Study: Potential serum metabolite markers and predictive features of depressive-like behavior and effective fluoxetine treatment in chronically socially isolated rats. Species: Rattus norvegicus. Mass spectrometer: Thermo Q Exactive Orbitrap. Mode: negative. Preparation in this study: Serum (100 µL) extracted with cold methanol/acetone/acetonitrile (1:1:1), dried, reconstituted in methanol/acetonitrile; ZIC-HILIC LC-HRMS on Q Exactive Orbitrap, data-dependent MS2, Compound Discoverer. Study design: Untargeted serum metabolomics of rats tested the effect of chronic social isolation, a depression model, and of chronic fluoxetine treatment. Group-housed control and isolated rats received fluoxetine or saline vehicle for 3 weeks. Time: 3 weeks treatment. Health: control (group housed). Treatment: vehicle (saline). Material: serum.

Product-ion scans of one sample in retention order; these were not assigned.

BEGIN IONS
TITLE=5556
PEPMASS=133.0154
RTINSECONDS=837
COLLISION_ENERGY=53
66.0094 782
71.0139 999
115.0046 890
END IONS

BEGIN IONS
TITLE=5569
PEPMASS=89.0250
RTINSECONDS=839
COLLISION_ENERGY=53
71.0138 26
87.0093 14
89.0252 999
END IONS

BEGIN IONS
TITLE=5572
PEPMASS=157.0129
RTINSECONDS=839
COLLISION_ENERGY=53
51.7503 138
62.3053 186
67.1409 131
71.5996 176
89.0249 999
109.0984 147
153.7534 176
END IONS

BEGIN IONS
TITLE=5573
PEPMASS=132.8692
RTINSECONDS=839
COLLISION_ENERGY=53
71.0139 290
73.3833 196
89.4619 187
99.1577 236
109.6180 220
112.7712 186
115.0053 316
132.8691 999
END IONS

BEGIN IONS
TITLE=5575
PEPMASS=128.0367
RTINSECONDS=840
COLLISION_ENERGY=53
51.2394 295
56.5294 368
57.6512 369
57.8497 362
59.7463 350
63.6630 336
69.3823 366
69.5566 345
82.7609 416
83.2364 383
118.8596 442
128.0368 999
END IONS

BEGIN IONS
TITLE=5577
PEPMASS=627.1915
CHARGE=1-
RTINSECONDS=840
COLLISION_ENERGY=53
55.9270 739
55.9665 756
61.9694 578
63.8869 615
83.9700 693
91.9727 763
104.8583 681
159.9953 673
188.7961 678
411.8017 742
431.6905 999
453.7328 695
END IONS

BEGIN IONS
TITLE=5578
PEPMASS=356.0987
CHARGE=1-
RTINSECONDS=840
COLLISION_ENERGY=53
71.0031 553
91.9760 999
106.1349 608
165.8412 753
243.7521 754
257.0223 736
277.0495 754
310.6841 739
END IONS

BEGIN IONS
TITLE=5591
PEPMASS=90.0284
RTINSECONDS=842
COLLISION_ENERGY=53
53.0843 32
56.0044 39
86.1171 43
90.0284 999
END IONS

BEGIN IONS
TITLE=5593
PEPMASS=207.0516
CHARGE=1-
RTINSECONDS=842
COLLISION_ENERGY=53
59.0204 796
83.9182 788
106.3068 999
END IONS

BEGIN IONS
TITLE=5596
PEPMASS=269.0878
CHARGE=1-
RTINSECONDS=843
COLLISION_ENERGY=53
61.9273 228
62.6560 271
89.0252 999
116.9040 307
118.5657 296
END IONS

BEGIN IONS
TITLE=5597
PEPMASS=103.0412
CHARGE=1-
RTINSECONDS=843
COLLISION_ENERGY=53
51.7302 489
53.2973 495
54.0348 426
72.0093 999
74.0250 840
END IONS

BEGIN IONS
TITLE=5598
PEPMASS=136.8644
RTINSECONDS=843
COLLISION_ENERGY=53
84.9790 256
93.0354 999
102.9506 316
136.8640 803
END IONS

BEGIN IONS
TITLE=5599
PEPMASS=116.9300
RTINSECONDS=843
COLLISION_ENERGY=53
54.1031 481
55.1585 463
62.5527 508
68.1643 563
73.0296 999
84.8099 546
98.1479 641
99.2062 543
99.9268 796
END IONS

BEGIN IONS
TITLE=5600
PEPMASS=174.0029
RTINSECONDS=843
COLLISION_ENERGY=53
56.7770 100
61.9882 999
73.7440 108
91.9783 139
END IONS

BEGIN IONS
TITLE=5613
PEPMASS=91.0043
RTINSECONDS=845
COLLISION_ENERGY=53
51.0576 750
51.4495 751
82.4186 999
END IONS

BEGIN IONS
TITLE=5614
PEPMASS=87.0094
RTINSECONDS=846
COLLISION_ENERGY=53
62.8440 191
69.7511 206
75.5548 178
87.0095 999
END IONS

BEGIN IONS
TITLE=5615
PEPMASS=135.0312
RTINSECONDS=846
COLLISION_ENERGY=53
59.0137 129
63.9563 137
75.0090 999
89.0249 195
135.0312 377
END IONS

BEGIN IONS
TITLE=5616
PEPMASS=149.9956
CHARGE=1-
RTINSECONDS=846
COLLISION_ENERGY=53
51.2735 764
58.5929 753
60.5863 826
76.3667 961
88.5610 790
89.5817 937
92.0755 999
92.2819 834
127.5471 884
139.7605 928
END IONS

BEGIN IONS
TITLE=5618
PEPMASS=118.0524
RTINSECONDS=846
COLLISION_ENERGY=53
52.3153 264
56.4432 254
62.3964 301
74.0250 999
75.5564 326
97.4874 305
99.4487 337
END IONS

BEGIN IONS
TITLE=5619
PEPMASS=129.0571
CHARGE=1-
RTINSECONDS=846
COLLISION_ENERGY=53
52.1265 493
65.2727 492
81.6068 530
85.0667 999
93.1612 526
94.0508 502
107.3876 602
113.7063 518
115.3530 536
END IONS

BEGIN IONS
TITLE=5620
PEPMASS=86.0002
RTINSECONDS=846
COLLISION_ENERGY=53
66.2736 389
75.7557 351
79.8332 431
86.0001 999
END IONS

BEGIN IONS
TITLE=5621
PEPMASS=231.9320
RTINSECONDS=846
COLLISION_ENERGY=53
63.9879 904
78.9954 956
107.9661 999
167.1231 969
END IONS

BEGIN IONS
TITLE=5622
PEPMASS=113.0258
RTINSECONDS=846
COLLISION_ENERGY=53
50.5718 180
50.8489 212
68.9958 999
69.8850 224
70.8835 210
108.5212 227
END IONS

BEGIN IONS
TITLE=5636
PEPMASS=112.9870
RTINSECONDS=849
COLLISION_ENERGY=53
50.5238 170
56.5633 167
56.6361 207
68.9958 999
71.6217 188
75.3610 217
76.6910 177
85.0300 194
92.4388 208
END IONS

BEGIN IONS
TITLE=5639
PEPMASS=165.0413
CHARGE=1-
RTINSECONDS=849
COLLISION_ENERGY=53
56.4822 402
56.8293 404
59.1632 362
59.5271 404
61.6123 390
75.0090 999
END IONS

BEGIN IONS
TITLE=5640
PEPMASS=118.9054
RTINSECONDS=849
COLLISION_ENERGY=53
50.2152 745
50.7297 821
56.3355 889
60.2179 969
66.4322 791
70.1363 999
71.7103 890
75.2461 948
75.5954 783
90.2114 942
94.6464 928
114.6514 896
END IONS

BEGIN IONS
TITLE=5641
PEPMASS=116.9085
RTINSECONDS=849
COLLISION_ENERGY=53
73.0297 407
86.0431 324
99.9268 999
END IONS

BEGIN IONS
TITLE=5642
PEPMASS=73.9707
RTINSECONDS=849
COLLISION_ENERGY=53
56.8549 813
61.7079 885
65.5009 999
END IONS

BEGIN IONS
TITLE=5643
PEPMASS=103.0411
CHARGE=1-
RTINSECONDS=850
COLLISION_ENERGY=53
51.1474 729
72.4757 999
76.3724 965
78.7661 914
78.9519 977
END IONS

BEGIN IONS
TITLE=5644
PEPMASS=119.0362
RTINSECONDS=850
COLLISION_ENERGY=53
90.0447 939
110.6650 939
113.7935 999
END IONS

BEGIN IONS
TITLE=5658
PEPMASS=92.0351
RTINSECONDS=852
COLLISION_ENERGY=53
50.4628 81
53.0929 95
57.3403 84
71.2112 93
75.0878 97
92.0352 999
END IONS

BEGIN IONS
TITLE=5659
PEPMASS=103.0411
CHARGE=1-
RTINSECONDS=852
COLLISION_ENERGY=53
57.0345 519
59.0137 999
73.0297 395
103.0414 587
END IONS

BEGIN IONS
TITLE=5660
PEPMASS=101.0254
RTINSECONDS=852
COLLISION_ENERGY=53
58.0711 439
59.0137 999
63.0659 350
73.0297 792
97.0050 484
101.0257 966
END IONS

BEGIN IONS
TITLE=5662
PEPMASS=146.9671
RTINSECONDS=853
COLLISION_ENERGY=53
61.9883 999
87.9261 207
89.0253 254
91.9747 255
102.9498 225
END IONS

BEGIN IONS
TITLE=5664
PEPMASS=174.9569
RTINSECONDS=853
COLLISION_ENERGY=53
60.3146 687
133.1431 687
146.9632 999
162.9965 678
END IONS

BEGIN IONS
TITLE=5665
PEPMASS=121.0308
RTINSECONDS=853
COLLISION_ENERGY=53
52.0014 154
53.0076 134
57.9864 143
60.0311 130
63.9468 151
66.0969 188
70.0132 136
70.9529 229
73.9278 188
84.8787 200
86.8796 162
91.9350 164
91.9733 198
98.9216 182
110.9097 199
111.0379 180
113.9219 169
121.0311 999
END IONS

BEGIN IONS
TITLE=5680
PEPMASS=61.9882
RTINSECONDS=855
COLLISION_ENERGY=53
61.9883 999
END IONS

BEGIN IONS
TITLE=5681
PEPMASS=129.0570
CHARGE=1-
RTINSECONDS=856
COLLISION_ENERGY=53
53.7166 515
55.1165 497
58.0884 460
58.5267 435
70.0508 486
84.9437 999
89.1521 513
102.7442 449
118.5941 530
119.3666 490
123.7081 591
125.3291 508
END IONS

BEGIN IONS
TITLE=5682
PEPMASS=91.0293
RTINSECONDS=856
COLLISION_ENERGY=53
64.6141 264
69.2329 268
74.6577 272
75.4477 224
91.0293 999
END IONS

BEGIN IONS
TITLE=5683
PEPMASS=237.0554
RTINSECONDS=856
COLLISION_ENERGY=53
51.0210 682
67.9262 730
144.1364 940
169.1996 999
END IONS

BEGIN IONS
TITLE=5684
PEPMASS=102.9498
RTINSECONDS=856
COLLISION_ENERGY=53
57.0343 638
59.0137 999
61.9148 291
68.9530 318
72.9245 300
END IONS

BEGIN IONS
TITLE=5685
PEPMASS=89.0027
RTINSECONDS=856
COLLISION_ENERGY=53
71.0139 999
87.0094 685
END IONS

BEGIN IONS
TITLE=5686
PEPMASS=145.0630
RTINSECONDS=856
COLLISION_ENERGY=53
55.3962 769
77.5390 954
98.5786 864
102.6050 981
118.6770 999
END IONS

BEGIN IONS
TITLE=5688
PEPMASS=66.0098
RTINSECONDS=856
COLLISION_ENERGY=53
65.0886 79
66.0097 999
END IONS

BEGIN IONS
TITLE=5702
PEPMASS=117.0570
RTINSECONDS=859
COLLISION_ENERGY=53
71.0503 672
79.7473 377
99.9268 999
100.4484 401
END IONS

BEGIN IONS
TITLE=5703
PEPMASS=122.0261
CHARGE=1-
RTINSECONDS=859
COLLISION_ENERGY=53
66.0353 705
94.0308 759
105.9394 680
122.0262 999
END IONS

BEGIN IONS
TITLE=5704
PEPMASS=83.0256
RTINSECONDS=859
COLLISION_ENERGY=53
50.5470 399
56.1180 440
66.0176 445
66.8981 501
83.0256 999
END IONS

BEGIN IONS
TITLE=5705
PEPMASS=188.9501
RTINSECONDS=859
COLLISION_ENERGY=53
57.3801 835
75.5927 850
82.2836 999
92.2592 939
134.3208 959
135.1082 970
146.3751 986
END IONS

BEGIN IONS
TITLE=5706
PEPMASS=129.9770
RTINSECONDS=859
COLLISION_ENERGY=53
61.9882 999
84.8860 519
84.9387 444
END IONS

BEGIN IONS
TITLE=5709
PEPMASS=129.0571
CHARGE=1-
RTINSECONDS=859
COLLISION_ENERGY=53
58.0980 473
63.4486 446
68.1659 500
69.0346 582
79.3480 512
83.0986 626
84.4209 512
85.0664 999
109.2155 585
118.5545 528
END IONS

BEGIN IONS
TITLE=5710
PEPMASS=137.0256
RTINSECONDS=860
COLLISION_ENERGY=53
72.9159 231
79.8940 221
93.0353 999
96.8931 279
END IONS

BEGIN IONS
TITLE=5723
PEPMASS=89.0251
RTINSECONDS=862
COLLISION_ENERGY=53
71.0140 28
87.0095 22
89.0252 999
END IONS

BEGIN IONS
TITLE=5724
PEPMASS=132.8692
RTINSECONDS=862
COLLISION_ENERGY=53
82.2984 84
89.1496 70
119.3713 87
132.8690 999
END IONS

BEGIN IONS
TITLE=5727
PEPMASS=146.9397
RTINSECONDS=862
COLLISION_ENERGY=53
50.1693 41
58.8203 45
61.9883 999
65.7487 47
65.8429 42
67.5092 43
69.6693 45
73.1887 55
80.1611 46
87.5891 55
89.0248 83
102.9502 131
END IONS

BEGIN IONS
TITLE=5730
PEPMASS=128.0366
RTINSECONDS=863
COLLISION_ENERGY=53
65.7712 365
69.1190 396
78.8788 351
82.4029 400
90.6533 407
94.5763 398
100.7918 389
128.0366 999
END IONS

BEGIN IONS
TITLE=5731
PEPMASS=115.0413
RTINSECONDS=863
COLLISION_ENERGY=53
55.5330 841
77.9009 901
103.5848 974
109.2347 999
END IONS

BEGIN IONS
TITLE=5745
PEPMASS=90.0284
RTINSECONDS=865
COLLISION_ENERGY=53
51.2788 32
57.9927 36
63.6495 32
64.9033 42
79.7416 45
81.8031 36
90.0285 999
END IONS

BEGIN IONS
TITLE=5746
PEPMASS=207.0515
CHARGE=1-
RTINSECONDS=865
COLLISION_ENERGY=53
55.6232 944
57.2383 962
57.4966 848
73.4422 998
79.8447 919
81.7260 910
96.4542 938
100.7746 937
181.5862 999
END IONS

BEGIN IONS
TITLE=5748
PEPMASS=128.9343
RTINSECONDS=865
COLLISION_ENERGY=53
68.8426 831
71.8439 864
75.3478 766
76.0089 868
84.9442 999
96.2731 761
97.8666 728
105.3771 946
116.3717 799
123.3295 812
END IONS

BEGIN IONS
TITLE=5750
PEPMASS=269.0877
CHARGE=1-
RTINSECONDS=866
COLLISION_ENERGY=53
55.5117 253
58.1903 273
58.5688 273
70.8734 285
72.8153 284
73.7187 300
77.7967 270
79.6661 309
89.0251 999
142.6563 321
209.1189 301
220.2539 332
END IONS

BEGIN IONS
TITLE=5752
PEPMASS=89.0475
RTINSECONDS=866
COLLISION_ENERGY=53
71.0139 999
72.9934 188
87.0093 784
END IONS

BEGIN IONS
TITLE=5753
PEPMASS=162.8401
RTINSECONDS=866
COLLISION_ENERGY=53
51.4817 663
56.5821 791
79.5690 799
87.6649 999
90.7729 809
91.6738 756
131.1018 759
END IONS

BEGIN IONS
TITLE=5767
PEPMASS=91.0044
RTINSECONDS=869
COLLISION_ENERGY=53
52.1482 848
69.8496 999
76.0065 861
81.9013 886
END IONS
